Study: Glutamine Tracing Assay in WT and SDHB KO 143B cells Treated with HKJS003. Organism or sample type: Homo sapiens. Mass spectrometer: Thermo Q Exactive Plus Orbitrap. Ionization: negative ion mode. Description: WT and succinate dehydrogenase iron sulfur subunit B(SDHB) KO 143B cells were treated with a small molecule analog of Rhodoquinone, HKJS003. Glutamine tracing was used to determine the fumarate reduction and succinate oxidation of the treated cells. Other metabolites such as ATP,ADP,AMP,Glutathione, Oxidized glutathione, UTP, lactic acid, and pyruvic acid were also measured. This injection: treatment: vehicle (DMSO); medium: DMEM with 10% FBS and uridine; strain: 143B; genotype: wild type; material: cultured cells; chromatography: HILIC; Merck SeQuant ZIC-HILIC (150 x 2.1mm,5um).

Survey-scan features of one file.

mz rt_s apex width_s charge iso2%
161.082 325 3.9e5 32 - -
212.094 325 3.9e5 32 - -
188.057 325 3.8e5 13 - -
164.046 325 3.7e5 32 - -
135.055 325 3.7e5 17 - -
196.062 325 3.6e5 17 - -
150.030 325 3.6e5 32 - -
123.019 325 3.6e5 32 - -
203.093 325 3.6e5 17 - -
228.089 325 3.6e5 4 - -
146.054 325 3.6e5 17 - -
165.077 325 3.5e5 17 - -
111.055 325 3.4e5 47 - -
191.057 325 3.3e5 7 - -
120.019 325 3.1e5 30 - -
97.039 325 3.1e5 40 - -
119.060 325 3.1e5 17 - -
219.077 325 3.1e5 17 - -
211.073 325 3.0e5 17 - -
147.030 325 3.0e5 7 - -
166.061 325 3.0e5 30 - -
138.030 325 3.0e5 32 - -
162.078 325 2.9e5 32 - -
178.061 325 2.9e5 17 - -
164.082 325 2.9e5 16 - -
139.050 325 2.8e5 32 - -
204.089 325 2.8e5 17 - -
237.089 325 2.7e5 9 - -
135.067 325 2.6e5 30 - -
213.078 325 2.6e5 14 - -
205.073 325 2.6e5 14 - -
239.105 325 2.6e5 9 - -
158.072 325 2.5e5 17 - -
151.050 325 2.5e5 40 - -
179.057 325 2.4e5 29 - -
243.100 325 2.4e5 4 - -
176.082 325 2.4e5 16 - -
230.105 325 2.3e5 4 1 -
143.035 325 2.3e5 14 - -
135.019 325 2.3e5 30 - -
226.073 325 2.2e5 3 - -
188.094 325 2.2e5 16 - -
176.046 325 2.2e5 14 - -
242.105 325 2.2e5 4 1 -
142.040 325 2.1e5 17 - -
241.084 325 2.1e5 4 - -
255.100 325 2.0e5 4 - -
203.057 325 2.0e5 11 - -
215.094 325 2.0e5 9 - -
172.051 325 2.0e5 6 - -
201.089 325 1.9e5 9 - -
229.084 325 1.9e5 4 - -
149.035 325 1.9e5 11 - -
100.003 325 1.9e5 62 - -
170.046 325 1.9e5 16 - -
193.073 325 1.8e5 17 - -
162.030 325 1.7e5 20 - -
197.083 325 1.7e5 16 - -
252.101 325 1.7e5 4 - -
240.089 325 1.6e5 4 - -
227.105 325 1.6e5 4 - -
187.073 325 1.5e5 10 - -
226.110 325 1.5e5 4 - -
106.036 325 1.5e5 10 - -
238.085 325 1.5e5 3 - -
244.084 325 1.5e5 3 - -
187.098 325 1.5e5 42 - -
283.164 325 1.4e5 16 1 -
232.084 325 1.4e5 4 - -
123.030 325 1.4e5 6 - -
219.089 325 1.4e5 6 - -
141.030 325 1.4e5 14 - -
230.068 325 1.4e5 7 - -
282.111 325 1.3e5 4 - -
267.100 325 1.3e5 6 - -
246.100 325 1.2e5 4 - -
264.101 325 1.2e5 6 - -
207.088 325 1.2e5 10 - -
214.110 325 1.2e5 7 - -
253.084 325 1.1e5 8 - -
231.100 325 1.1e5 4 - -
126.019 325 1.0e5 96 - -
278.116 325 1.0e5 13 - -
259.095 325 1.0e5 4 - -
239.069 325 1.0e5 3 - -
234.100 325 9.9e4 4 - -
199.098 325 9.7e4 10 - -
294.111 325 9.5e4 4 - -
266.116 325 9.4e4 27 - -
241.121 325 9.3e4 4 - -
238.074 325 9.3e4 4 - -
96.044 325 9.2e4 13 - -
253.121 325 9.2e4 4 - -
152.001 325 8.6e4 14 - -
227.069 325 8.5e4 7 - -
139.062 325 8.5e4 9 - -
284.127 325 8.4e4 4 - -
258.100 325 8.4e4 4 - -
271.095 325 7.8e4 7 - -
126.055 325 7.6e4 133 - -
244.120 325 7.3e4 13 - -
221.068 325 7.2e4 6 - -
250.085 325 7.2e4 9 - -
190.062 325 7.1e4 10 - -
236.079 325 6.7e4 4 - -
242.068 325 6.7e4 4 - -
273.111 325 6.7e4 4 - -
280.132 325 6.5e4 4 - -
280.096 325 6.5e4 7 - -
283.096 325 6.4e4 4 - -
276.044 325 6.4e4 14 - -
112.003 325 6.4e4 27 - -
254.105 325 6.3e4 13 - -
231.089 325 6.3e4 23 - -
116.079 325 6.2e4 20 - -
261.111 325 6.0e4 4 - -
224.058 325 6.0e4 4 - -
257.080 325 5.9e4 9 - -
229.073 325 5.8e4 14 - -
309.122 325 5.6e4 4 - -
262.095 325 5.4e4 4 - -
260.079 325 5.4e4 4 - -
324.122 325 5.3e4 4 - -
229.109 325 5.2e4 4 - -
107.037 328 1.9e5 6 - -
215.064 328 1.9e5 17 - -
235.954 328 1.9e5 30 - -
117.019 328 1.3e5 6 - -
304.053 328 9.0e4 18 - -
164.115 328 6.2e4 7 - -
140.071 328 6.1e4 7 - -
135.011 329 6.0e4 20 - -
206.046 329 5.8e4 7 - -
139.975 329 5.6e4 7 - -
198.954 330 5.9e4 6 - -
217.083 332 2.1e5 19 - -
246.076 332 1.6e5 14 - -
200.173 332 7.3e4 13 - -
211.134 332 6.0e4 10 - -
268.058 332 5.7e4 13 - -
94.003 333 2.2e5 7 - -
129.031 333 1.5e5 7 - -
223.074 333 1.1e5 4 1 -
84.019 333 9.1e4 10 - -
158.054 333 8.6e4 7 - -
139.014 333 6.1e4 6 - -
309.072 334 8.7e4 16 - -
223.097 334 6.8e4 19 1 -
117.019 335 2.1e5 7 - -
188.094 335 1.5e5 4 - -
143.036 335 1.4e5 6 - -
132.041 335 1.4e5 6 - -
137.046 335 9.5e4 6 - -
109.003 335 9.4e4 6 - -
134.053 335 8.7e4 10 - -
119.043 335 8.0e4 13 - -
206.083 335 7.8e4 13 - -
94.040 335 6.9e4 14 - -
95.060 335 5.9e4 6 - -
153.066 335 5.7e4 6 - -
223.090 336 2.3e5 16 - -
287.090 336 8.9e4 23 - -
381.133 336 8.5e4 10 - -
156.030 338 4.0e5 16 - -
219.026 338 2.4e5 19 - -
150.016 338 1.5e5 14 - -
196.023 338 1.2e5 16 - -
153.091 338 6.6e4 22 - -
151.039 338 6.4e4 13 - -
206.163 338 6.4e4 13 - -
74.993 338 6.2e4 6 - -
132.048 338 6.1e4 11 - -
122.967 338 5.9e4 7 - -
266.090 338 5.2e4 11 - -
308.015 338 2.1e5 20 - -
291.088 338 1.7e5 11 - -
87.044 339 3.3e5 161 - -
213.012 339 1.1e5 19 - -
99.008 339 5.5e4 10 - -
285.074 339 1.3e5 13 - -
176.056 340 2.5e5 19 - -
131.044 340 1.5e5 17 - -
287.126 340 8.1e4 16 - -
129.031 342 3.0e5 14 - -
130.091 342 1.5e5 13 - -
199.062 342 1.4e5 19 - -
179.057 342 1.2e5 13 - -
104.024 342 1.0e5 13 - -
267.074 342 1.0e5 15 - -
103.034 342 5.2e4 7 - -
158.046 343 2.9e5 14 - -
225.089 343 2.9e5 7 1 19
228.089 343 2.9e5 6 - -
117.020 343 2.7e5 7 - -
155.036 343 2.3e5 6 - -
237.089 343 2.2e5 6 - -
169.051 343 2.0e5 13 - -
241.084 343 1.7e5 3 - -
143.036 343 1.7e5 11 - -
199.073 343 1.6e5 27 - -
255.100 343 1.6e5 4 - -
226.073 343 1.6e5 5 - -
229.084 343 1.5e5 3 - -
182.047 343 1.4e5 23 - -
242.105 343 1.3e5 10 - -
240.089 343 1.3e5 3 - -
232.084 343 1.3e5 6 - -
126.904 343 1.3e5 14 - -
118.004 343 1.2e5 6 - -
251.105 343 1.1e5 5 - -
185.046 343 1.1e5 16 - -
115.029 343 1.1e5 19 - -
230.068 343 1.0e5 4 - -
223.074 343 1.0e5 7 - -
217.073 343 9.5e4 10 - -
227.068 343 9.3e4 4 - -
212.058 343 9.2e4 7 - -
108.032 343 9.0e4 33 - -
269.116 343 8.9e4 5 - -
117.045 343 8.8e4 36 - -
207.088 343 8.6e4 6 - -
253.085 343 8.5e4 6 - -
174.041 343 8.4e4 9 - -
190.062 343 8.3e4 16 - -
123.030 343 8.3e4 10 - -
278.116 343 7.7e4 6 - -
231.100 343 7.4e4 4 - -
128.071 343 7.4e4 34 - -
249.090 343 7.3e4 4 - -
238.085 343 7.2e4 7 - -
219.088 343 7.1e4 6 - -
151.039 343 7.0e4 39 - -
235.073 343 6.9e4 9 - -
266.116 343 6.9e4 13 - -
234.100 343 6.9e4 4 - -
240.100 343 6.8e4 4 - -
95.060 343 6.7e4 35 - -
239.069 343 6.5e4 4 - -
259.095 343 6.3e4 4 - -
72.992 343 6.3e4 13 - -
192.077 343 6.1e4 11 - -
224.058 343 5.9e4 4 - -
220.084 343 5.8e4 3 - -
258.100 343 5.8e4 9 - -
281.116 343 5.6e4 4 - -
256.095 343 5.5e4 4 - -
253.121 343 5.5e4 4 - -
254.105 343 5.5e4 7 - -
290.116 343 5.4e4 4 - -
276.101 343 5.4e4 4 - -
206.046 343 5.3e4 6 - -
284.127 343 5.2e4 4 - -
130.093 345 1.4e5 10 - -
132.091 345 1.2e5 17 - -
299.069 345 8.4e4 10 - -
301.121 345 6.1e4 13 - -
208.028 346 2.9e5 13 - -
305.083 346 1.7e5 10 - -
130.081 346 1.5e5 10 - -
302.001 346 9.6e4 17 - -
110.975 346 9.5e4 112 - -
130.094 346 9.1e4 7 - -
213.149 346 8.9e4 53 - -
130.050 346 7.6e4 39 - -
156.066 346 7.1e4 11 - -
164.115 346 6.5e4 22 - -
100.998 346 6.2e4 6 - -
116.042 346 6.0e4 10 - -
139.975 346 5.9e4 9 - -
137.966 346 5.7e4 16 - -
100.039 348 2.4e5 37 - -
76.003 348 2.2e5 13 - -
130.091 348 1.2e5 10 - -
170.046 348 1.2e5 13 - -
103.998 348 9.1e4 91 - -
200.173 348 6.6e4 56 - -
153.066 348 6.2e4 9 - -
97.028 348 6.1e4 14 - -
101.034 348 5.3e4 13 - -
238.073 348 5.2e4 4 - -
360.121 348 5.3e4 11 - -
233.021 349 2.1e5 18 - -
155.036 349 1.7e5 6 - -
188.036 349 1.6e5 17 - -
106.043 349 7.3e4 7 - -
283.069 349 6.3e4 13 - -
324.006 349 6.0e4 14 - -
117.019 350 2.0e5 4 - -
208.934 350 6.1e4 20 - -
231.089 350 5.4e4 7 - -
272.884 350 5.2e4 4 - -
322.009 352 3.5e5 14 1 -
319.077 352 2.9e5 13 1 12
374.116 352 1.4e5 9 - -
149.040 352 1.3e5 13 - -
150.043 352 9.8e4 16 - -
429.155 352 8.2e4 10 - -
132.033 352 7.4e4 14 - -
116.049 352 7.3e4 14 - -
211.134 352 6.0e4 12 - -
173.056 352 5.8e4 16 - -
198.954 352 5.4e4 19 - -
225.064 352 3.5e5 15 - -
187.072 353 1.6e5 17 - -
155.107 353 1.0e5 125 - -
113.060 353 9.7e4 78 - -
144.029 353 6.1e4 12 - -
176.002 355 1.6e5 16 - -
265.057 355 1.3e5 14 - -
137.986 355 8.4e4 59 - -
96.044 355 7.0e4 20 - -
288.061 355 5.9e4 11 - -
133.065 356 8.2e4 66 - -
317.079 356 5.3e4 12 - -
116.034 358 3.6e5 20 - -
124.990 358 1.4e5 14 - -
199.133 358 1.0e5 108 - -
104.034 358 8.3e4 16 - -
173.118 358 7.8e4 78 - -
207.012 358 5.8e4 19 - -
206.163 358 5.5e4 9 - -
147.042 359 1.2e5 14 - -
117.019 359 1.1e5 6 - -
169.123 359 6.9e4 16 - -
89.020 359 6.8e4 12 - -
139.014 359 6.3e4 25 - -
159.102 361 7.0e4 52 - -
79.029 361 6.4e4 22 - -
147.055 361 6.2e4 7 - -
320.011 361 5.9e4 12 - -
189.040 362 3.4e5 16 - -
143.035 362 1.2e5 19 - -
167.034 362 9.6e4 12 - -
84.044 362 9.0e4 16 - -
203.067 362 8.9e4 14 - -
137.046 362 8.8e4 16 - -
218.068 362 8.6e4 17 - -
172.991 362 8.6e4 14 - -
118.004 362 7.6e4 6 - -
122.071 362 6.5e4 20 - -
153.091 362 6.1e4 16 - -
78.958 362 6.1e4 49 - -
199.098 362 5.6e4 19 - -
116.042 362 5.3e4 6 - -
74.023 363 3.1e5 81 - -
231.023 363 2.0e5 16 - -
93.045 363 1.4e5 14 - -
107.037 363 1.1e5 9 - -
168.027 363 9.9e4 13 - -
97.003 363 7.4e4 13 - -
84.019 363 7.0e4 13 - -
106.036 363 6.0e4 16 - -
139.975 365 6.8e4 12 - -
140.034 365 6.2e4 13 - -
99.008 365 6.0e4 36 - -
244.084 365 5.9e4 22 - -
182.056 365 5.7e4 20 - -
72.992 365 5.4e4 23 - -
164.115 366 6.4e4 25 - -
168.049 366 6.0e4 13 - -
104.024 368 1.0e5 17 - -
84.027 368 7.4e4 13 - -
158.054 368 7.0e4 13 - -
243.075 368 7.5e4 13 - -
162.959 369 2.3e5 45 - -
230.105 369 1.4e5 8 - -
201.089 369 1.1e5 17 - -
169.051 369 1.1e5 16 - -
170.046 369 9.5e4 17 - -
223.074 369 8.3e4 9 - -
147.055 369 7.7e4 7 - -
268.096 369 6.9e4 4 - -
137.071 369 6.5e4 26 - -
94.040 369 6.5e4 13 - -
219.088 369 6.5e4 7 - -
231.100 369 5.9e4 7 - -
125.071 369 5.8e4 33 - -
187.081 369 5.4e4 17 - -
242.078 371 2.6e5 12 1 -
169.086 371 8.0e4 62 - -
130.094 371 7.4e4 7 - -
90.932 371 7.2e4 38 - -
149.054 371 6.2e4 6 - -
212.057 371 5.8e4 16 - -
182.047 372 9.6e4 17 - -
90.970 372 9.6e4 53 - -
188.939 372 7.1e4 41 - -
281.116 372 5.6e4 25 - -
132.867 374 6.8e4 10 - -
222.078 374 5.7e4 16 - -
140.965 375 6.0e4 16 - -
132.087 375 5.4e4 6 - -
211.134 375 5.3e4 23 - -
180.957 377 8.0e4 25 - -
130.094 377 7.9e4 65 - -
204.913 377 6.5e4 36 - -
244.906 377 5.2e4 30 - -
180.033 378 1.9e5 17 - -
84.019 378 8.4e4 17 - -
228.932 379 1.3e5 36 - -
